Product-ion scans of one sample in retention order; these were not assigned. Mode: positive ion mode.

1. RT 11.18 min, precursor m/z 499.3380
[98.8795, 266]
[107.9670, 530]
[114.9663, 315]
[132.9064, 312]
[164.9209, 999]
[188.1279, 258]
[260.3127, 297]
[270.0269, 313]
[281.1199, 329]
[295.1717, 684]
[329.2420, 984]
[494.2344, 386]

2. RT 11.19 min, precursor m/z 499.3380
[123.1361, 32]
[177.1894, 29]
[193.0544, 44]
[211.0763, 35]
[233.1665, 38]
[255.0106, 61]
[281.2419, 29]
[295.0624, 53]
[313.1105, 46]
[329.0892, 75]
[332.2531, 119]
[337.2688, 31]
[343.2887, 57]
[359.1940, 33]
[383.3532, 51]
[400.1765, 28]
[401.1117, 41]
[414.1278, 999]
[417.2315, 267]
[423.2607, 28]
[424.2847, 30]
[425.1904, 38]
[437.1993, 31]
[439.2682, 291]
[441.2069, 356]
[442.4262, 39]
[445.3688, 31]
[452.7572, 44]
[455.2455, 37]
[456.2395, 108]
[470.2757, 46]
[471.1060, 63]
[480.3958, 69]
[481.4330, 313]
[482.3400, 726]
[488.2210, 137]

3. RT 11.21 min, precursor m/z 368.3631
[133.0423, 108]
[137.1696, 82]
[193.0394, 59]
[200.9031, 94]
[204.1972, 87]
[218.2095, 70]
[226.1908, 165]
[227.1308, 89]
[229.1794, 73]
[244.2515, 103]
[249.3070, 184]
[261.1606, 126]
[265.0794, 165]
[279.1625, 110]
[281.1324, 246]
[282.2841, 96]
[283.0101, 336]
[284.0003, 83]
[286.1459, 146]
[287.1506, 142]
[295.2849, 51]
[298.0654, 127]
[308.3246, 640]
[309.2182, 497]
[310.1888, 102]
[311.0691, 377]
[317.3447, 78]
[322.9127, 50]
[326.2250, 374]
[327.1921, 615]
[332.2699, 153]
[336.6584, 98]
[340.3812, 171]
[341.9855, 54]
[350.3964, 999]
[351.3513, 541]

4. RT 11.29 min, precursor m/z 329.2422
[82.9624, 35]
[117.0962, 44]
[122.0584, 32]
[139.1283, 40]
[143.1823, 46]
[175.1740, 49]
[179.0365, 31]
[184.9487, 31]
[187.1797, 79]
[198.1812, 32]
[219.2310, 43]
[221.1750, 59]
[241.0848, 27]
[247.2869, 36]
[251.0545, 251]
[253.0120, 797]
[255.2911, 81]
[259.3273, 59]
[268.2392, 104]
[269.2859, 98]
[273.2437, 47]
[281.2186, 45]
[287.2667, 26]
[297.1803, 57]
[310.3627, 131]
[311.3595, 999]
[314.2750, 62]
[326.3879, 44]

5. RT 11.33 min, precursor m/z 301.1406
[245.0784, 16]
[301.1416, 999]

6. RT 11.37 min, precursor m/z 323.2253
[322.2533, 254]
[322.3076, 17]
[323.0961, 6]
[323.1139, 6]
[323.1517, 17]
[323.1720, 15]
[323.2261, 999]
[323.2861, 7]
[323.3214, 7]
[323.3417, 5]

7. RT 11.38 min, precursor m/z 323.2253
[101.1098, 20]
[105.0053, 28]
[123.1611, 26]
[129.0761, 25]
[140.1076, 27]
[163.0823, 63]
[166.1704, 65]
[175.2130, 30]
[183.1501, 32]
[216.0672, 63]
[224.2225, 108]
[237.2705, 117]
[240.2616, 26]
[251.3011, 76]
[252.2381, 340]
[254.1002, 40]
[259.2341, 27]
[263.0431, 249]
[264.3032, 27]
[265.0794, 140]
[267.1554, 70]
[276.2134, 66]
[281.2520, 106]
[295.1533, 52]
[305.2143, 999]
[306.3010, 448]

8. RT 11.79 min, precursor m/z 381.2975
[212.9579, 173]
[230.2591, 75]
[243.1938, 75]
[261.1540, 108]
[265.0763, 149]
[271.2545, 53]
[275.2463, 50]
[292.0059, 61]
[305.1534, 78]
[317.3155, 62]
[321.2867, 270]
[322.3389, 94]
[323.0986, 56]
[324.2416, 96]
[337.0932, 95]
[340.1054, 68]
[341.3694, 50]
[345.0046, 73]
[363.3052, 999]
[367.0617, 48]

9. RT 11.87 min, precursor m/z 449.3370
[99.1019, 92]
[129.0474, 236]
[141.0778, 57]
[142.1576, 93]
[151.1694, 107]
[279.2433, 108]
[282.1756, 143]
[285.0558, 59]
[307.1916, 50]
[308.2835, 75]
[309.1136, 130]
[321.9649, 52]
[337.1541, 50]
[350.9251, 80]
[354.3467, 150]
[357.2659, 74]
[362.9436, 52]
[364.1522, 190]
[365.0818, 468]
[367.2784, 189]
[368.1723, 171]
[375.3443, 50]
[381.1913, 228]
[389.2864, 399]
[391.3314, 194]
[392.2179, 163]
[393.2347, 166]
[394.1441, 223]
[404.8112, 152]
[408.4019, 152]
[417.3202, 54]
[421.9387, 70]
[431.3884, 999]
[432.3405, 211]
[433.0992, 128]
[441.1028, 197]

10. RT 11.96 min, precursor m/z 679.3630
[221.1861, 55]
[227.0224, 45]
[280.9720, 53]
[293.1804, 42]
[309.2773, 59]
[428.3033, 55]
[437.1608, 49]
[441.2877, 47]
[491.9721, 62]
[532.2410, 88]
[533.3488, 43]
[554.9165, 48]
[559.5622, 64]
[577.3771, 81]
[593.9576, 249]
[597.0820, 333]
[608.2182, 55]
[609.3750, 45]
[610.9770, 164]
[615.0419, 85]
[617.7426, 60]
[619.1918, 44]
[620.1385, 74]
[621.1815, 279]
[622.0535, 53]
[623.3800, 61]
[632.3799, 52]
[634.9356, 172]
[637.2076, 46]
[648.4868, 53]
[654.5992, 85]
[657.0099, 144]
[660.3961, 53]
[661.5110, 334]
[662.4683, 999]
[671.1252, 57]

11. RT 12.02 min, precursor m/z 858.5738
[442.1845, 48]
[482.4938, 83]
[508.7314, 101]
[546.3286, 95]
[640.2089, 114]
[643.3718, 999]
[644.2866, 177]
[693.9321, 68]
[703.5359, 70]
[717.6663, 46]
[718.8027, 120]
[722.3400, 63]
[728.4293, 65]
[733.3409, 51]
[741.1246, 86]
[744.0715, 50]
[755.1832, 53]
[760.7047, 56]
[771.6760, 81]
[773.2503, 177]
[774.0292, 112]
[776.0388, 119]
[777.6059, 70]
[788.3477, 52]
[789.8461, 145]
[796.1770, 59]
[798.3270, 227]
[799.3281, 51]
[800.3387, 121]
[801.3265, 78]
[802.4553, 83]
[814.7311, 251]
[815.4742, 81]
[822.7821, 172]
[840.5060, 340]
[841.3466, 232]

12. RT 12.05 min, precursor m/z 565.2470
[215.1789, 39]
[241.2355, 38]
[271.2457, 101]
[279.1184, 60]
[335.1697, 169]
[453.1388, 73]
[509.2174, 999]

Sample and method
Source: Homo sapiens
Mass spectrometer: LTQ Orbitrap Velos
Strain: Huh7 cell line
Treatment: Zika virus infection
Time: 24 h post infection
Method: positive ion mode lipidomics, LC-MS/MS
Material: cultured cells (lipid extract)
Project: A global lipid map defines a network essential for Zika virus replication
